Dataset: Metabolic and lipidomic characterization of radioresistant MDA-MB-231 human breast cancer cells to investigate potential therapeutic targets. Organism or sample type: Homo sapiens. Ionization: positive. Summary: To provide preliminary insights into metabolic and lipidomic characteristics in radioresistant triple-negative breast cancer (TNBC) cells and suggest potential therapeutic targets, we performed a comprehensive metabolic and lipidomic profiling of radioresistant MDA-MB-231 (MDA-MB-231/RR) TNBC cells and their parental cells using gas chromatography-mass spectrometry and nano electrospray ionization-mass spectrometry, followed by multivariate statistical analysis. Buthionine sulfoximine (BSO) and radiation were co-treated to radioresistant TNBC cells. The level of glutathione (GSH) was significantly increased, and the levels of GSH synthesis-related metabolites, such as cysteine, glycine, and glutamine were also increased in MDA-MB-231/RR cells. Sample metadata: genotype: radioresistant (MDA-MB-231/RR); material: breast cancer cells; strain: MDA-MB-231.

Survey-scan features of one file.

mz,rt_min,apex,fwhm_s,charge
796.4,0.55,2.2e4,4,-
687.1,0.55,2.0e4,5,-
798.5,0.55,1.8e4,1,-
762.8,0.55,2.8e4,3,-
576.6,0.55,2.4e4,4,-
769.5,0.55,2.1e4,13,-
522.5,0.55,2.0e4,19,1
1034.6,0.55,2.2e4,6,-
624.3,0.55,1.8e4,5,-
832.4,0.55,2.7e4,7,-
816.8,0.55,2.4e4,1,-
791.4,0.55,2.1e4,2,-
744.4,0.55,2.1e4,5,-
595.5,0.55,2.1e4,3,-
703.4,0.55,1.9e4,1,-
772.5,0.55,1.8e4,6,-
895.7,0.56,2.6e4,10,-
805.4,0.56,2.2e4,2,-
627.0,0.56,2.0e4,10,-
819.5,0.56,3.2e4,3,-
734.5,0.56,2.7e4,3,-
704.5,0.56,2.5e4,4,1
1036.7,0.56,1.8e4,2,-
1056.5,0.56,1.8e4,4,-
606.5,0.56,1.9e4,9,-
828.6,0.56,1.8e4,6,-
782.2,0.56,2.3e4,3,-
703.2,0.56,2.2e4,3,-
796.3,0.56,2.2e4,7,-
623.0,0.56,2.0e4,4,-
797.0,0.56,2.0e4,5,-
734.0,0.56,1.7e4,1,-
812.5,0.56,2.0e4,7,-
615.0,0.56,2.0e4,5,-
615.4,0.56,2.0e4,2,-
823.5,0.56,2.0e4,9,-
778.6,0.56,1.9e4,7,-
607.9,0.56,1.8e4,8,-
670.3,0.56,1.7e4,1,-
816.8,0.57,2.9e4,12,-
759.7,0.57,2.5e4,1,-
826.0,0.57,2.4e4,12,-
832.6,0.57,2.4e4,5,-
591.0,0.57,2.4e4,3,-
794.6,0.57,1.9e4,3,-
614.1,0.57,1.6e4,3,-
810.6,0.57,2.5e4,1,-
1034.8,0.57,2.3e4,9,-
614.1,0.57,2.2e4,3,-
823.0,0.57,2.2e4,15,-
746.8,0.57,2.1e4,3,-
627.0,0.57,1.8e4,2,-
776.3,0.57,2.7e4,1,-
585.1,0.57,2.2e4,6,-
820.8,0.57,2.2e4,7,-
1156.4,0.57,1.9e4,2,-
719.4,0.57,1.7e4,14,-
608.9,0.57,3.3e4,16,-
579.0,0.57,3.1e4,5,1
596.0,0.57,2.1e4,6,-
594.5,0.57,2.7e4,2,-
770.4,0.57,1.8e4,8,-
685.1,0.57,1.7e4,7,-
750.3,0.57,1.7e4,3,-
608.6,0.58,2.7e4,7,-
985.3,0.58,2.7e4,5,-
1035.6,0.58,2.5e4,11,-
1038.4,0.58,1.9e4,4,-
722.2,0.58,1.9e4,6,-
778.3,0.58,1.7e4,7,-
1009.3,0.58,3.3e4,10,-
833.0,0.58,2.0e4,5,-
1041.7,0.58,1.7e4,2,-
593.2,0.58,2.2e4,5,-
1065.2,0.58,1.9e4,1,-
826.2,0.58,1.8e4,4,-
768.6,0.58,1.6e4,1,-
812.9,0.59,2.5e4,1,-
775.1,0.59,2.5e4,7,-
797.6,0.59,2.3e4,1,-
986.6,0.59,1.8e4,4,-
670.2,0.59,1.8e4,2,-
773.2,0.59,1.8e4,3,-
773.6,0.59,1.7e4,4,-
1040.8,0.59,1.7e4,1,-
641.1,0.59,2.2e4,5,-
627.2,0.59,1.8e4,7,-
592.8,0.59,3.2e4,3,-
609.3,0.59,2.6e4,7,-
1036.2,0.59,2.3e4,5,1
533.2,0.59,2.2e4,6,-
480.6,0.59,2.1e4,8,-
804.6,0.59,3.2e4,4,-
563.2,0.59,2.9e4,5,-
895.5,0.59,2.1e4,1,-
752.4,0.59,2.0e4,7,-
815.3,0.59,3.1e4,5,-
768.4,0.59,2.6e4,10,-
759.8,0.59,2.4e4,2,-
796.3,0.59,1.9e4,1,-
